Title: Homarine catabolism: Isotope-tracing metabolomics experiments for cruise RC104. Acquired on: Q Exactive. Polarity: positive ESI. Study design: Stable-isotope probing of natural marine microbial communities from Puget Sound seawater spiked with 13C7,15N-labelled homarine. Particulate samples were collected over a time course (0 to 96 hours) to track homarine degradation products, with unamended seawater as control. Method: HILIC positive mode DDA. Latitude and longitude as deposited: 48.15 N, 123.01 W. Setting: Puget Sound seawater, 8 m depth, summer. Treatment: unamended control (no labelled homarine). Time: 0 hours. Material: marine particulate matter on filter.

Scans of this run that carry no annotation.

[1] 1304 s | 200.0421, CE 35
# Mass	INTENSITY
177.0262	100
176.9805	88
194.9868	77
154.0102	59
159.0159	58
150.9764	52
135.9998	45
176.9513	32
132.9658	19
194.9778	18
200.0420	16
83.0859	15
127.8506	14
168.9872	13
125.0511	12
189.9256	12
175.1080	12
98.9132	12
158.0158	12

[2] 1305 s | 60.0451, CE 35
# Mass	INTENSITY
60.0451	100
60.0815	1

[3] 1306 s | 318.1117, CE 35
# Mass	INTENSITY
313.1067	100
290.0908	72
295.0959	61
248.0438	43
270.0649	20
254.0334	20
288.0748	18
272.0795	15
294.9371	13
272.0439	12
230.0333	10
219.0169	9
201.0068	7
318.1117	7
268.0486	6
292.9233	5
268.9468	4
286.0591	4
295.0627	4
277.0865	4
272.0658	3
234.0276	3
128.0553	3
148.0823	3
131.1105	3
123.0535	3
205.1362	2
149.0418	2

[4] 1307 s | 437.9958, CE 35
# Mass	INTENSITY
215.1682	100
274.9597	50
75.9203	10
307.7964	9
374.1862	9
132.9407	9
213.2120	9
67.9998	8

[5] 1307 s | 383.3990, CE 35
# Mass	INTENSITY
266.9571	100
290.9249	80
282.9348	77
224.8023	54
377.8757	50
248.9469	46
308.9358	45
193.1334	40
136.0813	37
147.1339	37
57.0273	36
215.0149	35
166.8700	34

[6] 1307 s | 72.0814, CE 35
# Mass	INTENSITY
72.0815	100
55.0550	20
57.0581	8
56.0502	1
53.0394	1

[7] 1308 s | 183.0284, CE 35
# Mass	INTENSITY
155.0068	100
136.9964	78
178.0228	50
160.0123	30
135.9999	4
154.0099	4
153.0097	3
183.0285	2
177.9346	2
118.9862	2
166.1340	2
157.0115	2
110.0717	2
176.0254	2
177.0264	2
159.9241	2
159.0157	1
135.9921	1
134.9987	1
158.0151	1
160.0625	1

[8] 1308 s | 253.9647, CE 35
# Mass	INTENSITY
230.9487	100
212.9383	91
248.9465	21
253.9646	8
214.9426	3
228.2460	3
150.9064	2

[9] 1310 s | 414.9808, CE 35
# Mass	INTENSITY
119.0858	100
251.9804	66
274.9960	41
75.9779	31
318.6668	30
331.0269	29
252.7590	26

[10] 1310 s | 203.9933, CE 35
# Mass	INTENSITY
154.9982	100
178.0143	70
173.0089	33
136.9878	8
180.9090	6
198.9198	4
162.9294	4
160.0037	4
136.9498	4
180.9401	3
180.9767	3
55.0678	3
123.8300	3
104.8998	2

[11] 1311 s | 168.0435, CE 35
# Mass	INTENSITY
145.0277	100
102.0223	83
120.0327	65
163.0383	40
122.0120	30
140.0225	13
163.0200	12
168.0434	6
84.0120	5
143.0488	4
126.0777	4
125.0383	4
104.0019	4
127.0172	4
161.1774	3
127.0833	3

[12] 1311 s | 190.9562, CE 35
# Mass	INTENSITY
190.9564	100
173.8297	6
98.1029	5
185.1808	4
72.8751	4
61.0539	4
61.9509	4

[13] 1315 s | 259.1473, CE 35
# Mass	INTENSITY
212.9765	100
212.9889	91
235.9923	73
236.0048	50
235.9712	25
218.8504	25
209.9676	24
218.8628	24
194.9783	21
217.1590	19
248.9440	16
253.9683	15
127.0009	13
113.0657	12
230.9631	11
232.9490	11
73.0838	11
99.0798	10
73.0528	10
191.9570	10
73.0629	9

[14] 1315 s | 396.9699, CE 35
# Mass	INTENSITY
211.0006	100
234.0161	91
216.0055	89
370.8990	83
192.9898	70
378.9044	67
286.8936	59
82.8731	54
86.8816	48
62.9062	46
72.0055	41

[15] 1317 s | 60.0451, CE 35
# Mass	INTENSITY
60.0452	100
60.0815	1

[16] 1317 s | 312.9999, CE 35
# Mass	INTENSITY
91.0547	100
304.9170	53
176.0255	48
286.9058	44
289.9397	41
149.0236	37
158.0149	36
219.2597	24
271.9300	23
134.9992	19
181.0306	14
193.1340	13
199.8012	11
153.0093	11
82.1043	11
287.8170	10
59.0672	10
51.0404	10

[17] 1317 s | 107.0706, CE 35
# Mass	INTENSITY
91.0547	100
105.0703	64
79.0548	47
104.0218	47

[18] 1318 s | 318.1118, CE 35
# Mass	INTENSITY
313.1065	100
290.0905	79
295.0958	66
248.0436	46
270.0642	24
254.0328	23
272.0799	16
288.0756	16
294.9375	16
230.0331	13
272.0442	12
268.0487	12
219.0176	11
318.1122	9
286.0594	7
277.0865	6
268.9461	5
292.9245	5
313.0858	5
201.0066	4
128.0560	4
146.0662	4
283.9359	3
77.0090	3
254.0695	3
284.8465	3
95.0190	3
258.2981	2

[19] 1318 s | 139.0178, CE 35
# Mass	INTENSITY
56.9656	100
134.0126	32
116.0023	22
97.9919	18
66.9691	10
66.9309	10
68.9342	9
56.0207	9
75.9012	9

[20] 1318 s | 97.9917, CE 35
# Mass	INTENSITY
56.9656	100
74.9761	2

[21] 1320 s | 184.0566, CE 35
# Mass	INTENSITY
156.0078	100
137.9973	79
161.0408	59
155.0069	42
179.0240	39
135.0616	36
117.0512	36
161.0136	31
136.9964	28
118.0352	26
136.0456	25
143.0302	16
179.0513	14
178.9339	12
178.0222	10
161.0589	10
160.9234	9
143.0480	9
135.9998	8
160.0128	7
154.0106	7
79.9131	6
75.8881	5

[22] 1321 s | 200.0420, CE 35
# Mass	INTENSITY
176.9804	100
177.0266	83
159.0156	69
194.9868	64
135.9998	60
154.0103	44
150.9766	41
132.9663	35
152.9740	25
176.9886	23
134.9989	22
153.0096	21
176.9516	21
158.9787	19
194.9785	18
72.9110	13
74.0972	12

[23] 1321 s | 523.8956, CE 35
# Mass	INTENSITY
272.9617	100
386.8962	28
298.9418	28
134.0309	20
360.9139	18
298.0938	17
53.9745	17
222.1024	16
187.1750	16
160.0367	15

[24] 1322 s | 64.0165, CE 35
# Mass	INTENSITY
55.0559	100
53.1091	91
52.4975	84
51.3211	77

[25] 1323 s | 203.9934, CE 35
# Mass	INTENSITY
154.9981	100
178.0141	71
173.0088	35
136.9877	10
160.0038	7
180.9095	5
180.9773	4
189.0795	4
201.0299	4
198.9900	4
136.9495	4
180.9401	3
199.0035	3
66.9240	3
118.8854	3
57.0423	3
79.9465	3
91.9453	3
53.0430	3

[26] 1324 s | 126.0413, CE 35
# Mass	INTENSITY
102.0222	100
120.0327	91
121.0154	85
103.0258	80
85.0515	71
119.0361	60
121.0359	58
101.0256	58
84.0562	33
120.0148	20
58.8949	18

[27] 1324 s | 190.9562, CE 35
# Mass	INTENSITY
190.9563	100
117.0742	6
96.0678	5
92.9609	5
143.9984	4
174.1975	4
86.9384	4
171.9734	4

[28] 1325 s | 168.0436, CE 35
# Mass	INTENSITY
145.0277	100
102.0223	72
120.0327	57
163.0380	33
122.0119	28
140.0221	14
163.0203	11
126.0777	7
140.0042	6
168.0435	5
143.0486	5
104.0015	5
84.0118	4
127.0041	3
125.0380	3
75.9368	3
119.0360	3
142.1428	3

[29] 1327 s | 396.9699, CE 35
# Mass	INTENSITY
326.8863	100
370.8986	100
192.9897	86
216.0052	49
234.0156	48
211.0003	47
359.4049	44
241.8606	39
187.8629	38
63.0508	37

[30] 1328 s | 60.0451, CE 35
# Mass	INTENSITY
60.0451	100
60.0815	1

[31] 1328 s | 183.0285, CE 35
# Mass	INTENSITY
155.0069	100
136.9964	79
178.0229	49
160.0123	28
154.0102	5
118.9862	3
135.9999	3
183.0287	3
153.0095	3
134.9990	2
176.0260	2
135.9916	2
110.0716	2
95.0861	2
158.0150	2
142.0517	1
166.1338	1
177.0261	1

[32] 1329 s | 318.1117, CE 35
# Mass	INTENSITY
313.1064	100
290.0903	84
295.0958	72
248.0436	53
254.0330	25
270.0645	21
288.0749	18
294.9364	17
272.0795	16
272.0437	14
218.9746	12
268.0484	12
230.0330	12
318.1114	11
219.0173	11
201.0068	6
268.9460	6
286.0591	5
292.9226	4
216.0174	3
229.9540	3
146.0665	3
89.9713	3
93.9027	3
113.0506	2
62.0411	2
53.8956	2
82.9098	2

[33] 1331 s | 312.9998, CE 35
# Mass	INTENSITY
91.0547	100
217.1699	73
304.9159	53
176.0255	48
158.0151	39
286.9065	39
149.0235	37
289.9400	32
134.9990	28
181.0311	20
153.0097	19
271.9303	18
199.0413	17
175.9776	13
264.0945	11
285.8220	11
55.0319	11
223.8215	11
249.8522	11
160.8932	10
287.0606	10
79.0578	10

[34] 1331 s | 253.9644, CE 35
# Mass	INTENSITY
230.9489	100
212.9384	96
248.9469	26
253.9644	12
219.8693	10
219.8579	5
66.9807	4
139.0611	3

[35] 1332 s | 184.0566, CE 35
# Mass	INTENSITY
156.0078	100
137.9973	79
179.0239	53
161.0407	43
155.0070	33
161.0131	30
135.0617	29
118.0350	26
117.0511	25
136.0455	20
136.9963	20
161.0588	16
143.0300	12
178.9333	12
178.0232	11
100.0246	10
179.0511	9
160.9231	8
143.0485	7
154.0105	7
119.9874	7
160.0119	6
162.0100	5
103.9005	5
61.9829	5
134.0932	5
75.9222	5

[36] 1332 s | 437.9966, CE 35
# Mass	INTENSITY
214.8526	100
274.9592	88
214.8656	57
301.9975	32
403.3207	17
273.9637	16
75.9857	16
66.9930	15
231.1378	15
76.0163	15
76.0139	15
89.0599	14
347.1588	13
292.9551	13
105.1357	13

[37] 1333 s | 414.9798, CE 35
# Mass	INTENSITY
119.0858	100
251.9806	38
67.0707	32
379.0106	30
292.9596	28
52.9642	28
102.0528	27
148.1245	24
238.0428	23

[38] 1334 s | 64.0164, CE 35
# Mass	INTENSITY
55.0104	100
57.3690	99
61.3372	90
53.0568	78

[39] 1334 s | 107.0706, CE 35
# Mass	INTENSITY
91.0547	100
52.0204	86
82.8664	84
51.0673	84

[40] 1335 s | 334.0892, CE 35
# Mass	INTENSITY
288.0572	100
306.0679	60
218.7756	25
310.9152	21
311.0739	11
286.0419	9
304.0506	7
329.0834	6
165.0789	6
316.9275	6
70.0812	6
72.9867	5
56.9656	5
59.9242	5

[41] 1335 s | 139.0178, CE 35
# Mass	INTENSITY
56.9656	100
134.0128	33
116.0021	30
97.9922	12
126.8702	11
72.9503	10
58.0535	9
72.9165	8

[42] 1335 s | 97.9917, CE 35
# Mass	INTENSITY
56.9656	100
74.9760	2

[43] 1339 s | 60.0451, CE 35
# Mass	INTENSITY
60.0451	100
60.0815	1

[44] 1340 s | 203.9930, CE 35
# Mass	INTENSITY
154.9981	100
178.0141	58
173.0087	24
160.0034	6
136.9874	5
198.9876	5
180.9090	4
136.9495	4
180.9773	4
196.0242	3
75.9628	3
175.9860	3
144.9626	3
162.9287	3
56.9591	3
101.1219	2
55.9973	2

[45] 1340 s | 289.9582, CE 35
# Mass	INTENSITY
242.2474	100
196.9735	97
72.9705	39
280.2670	34
74.0608	30
226.9473	29
56.9952	28

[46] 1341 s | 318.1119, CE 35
# Mass	INTENSITY
313.1063	100
290.0902	82
295.0956	69
248.0436	44
270.0642	25
254.0328	21
272.0799	19
288.0745	16
272.0443	15
219.0170	13
230.0332	12
318.1121	12
216.8492	10
294.9363	9
216.8359	8
286.0587	7
268.9463	7
268.0494	6
201.0069	6
292.9231	5
301.9964	4
295.0652	4
261.9137	3
277.0871	3
312.9576	3
114.0404	3
104.0020	3
58.9106	3

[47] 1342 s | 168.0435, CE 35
# Mass	INTENSITY
145.0276	100
102.0223	73
120.0326	63
163.0380	37
122.0118	30
140.0224	14
168.0436	11
163.0200	9
84.0119	6
101.0255	5
125.0380	5
126.0779	5
118.0354	4
100.0248	4
143.0484	3
140.0049	3
78.0224	3
52.0735	3
93.8924	3

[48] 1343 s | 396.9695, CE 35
# Mass	INTENSITY
214.1242	100
326.8867	16
192.9894	13
216.0053	12
234.0159	11
370.9003	10
274.9610	10
301.8041	8
372.0094	8
72.9011	8
239.0216	8
210.9998	8
177.2102	8
285.8891	8
96.0716	7
180.8153	7
68.9762	7
56.0270	7
88.9638	7
72.9654	6
195.9122	6

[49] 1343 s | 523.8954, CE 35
# Mass	INTENSITY
272.9623	100
386.8956	42
247.1317	28
74.0697	26
355.1067	25
126.1392	24
334.9355	24
221.0205	24
314.0939	23
75.9181	23
106.0217	23
107.0724	23
83.0849	22
87.9884	21
82.9743	20
87.0639	19
80.1122	19

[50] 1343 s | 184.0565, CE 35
# Mass	INTENSITY
156.0078	100
137.9973	82
161.0408	53
155.0069	42
179.0241	40
117.0511	33
135.0615	30
118.0353	29
161.0135	28
136.9964	26
136.0457	22
143.0303	16
179.0512	14
178.9340	13
160.9231	12
154.0101	11
161.0591	8
100.0245	8
135.9998	7
178.0229	7
143.0487	7
138.0437	6
82.9463	6
113.0750	5
92.9787	5
83.9846	5

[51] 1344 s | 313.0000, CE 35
# Mass	INTENSITY
91.0547	100
304.9172	48
286.9063	45
289.9399	41
176.0256	40
158.0151	36
149.0235	31
220.2325	30
199.0417	23
181.0308	16
153.0093	13
114.0048	12
195.9985	11
134.9992	11
108.1364	10
61.0383	8
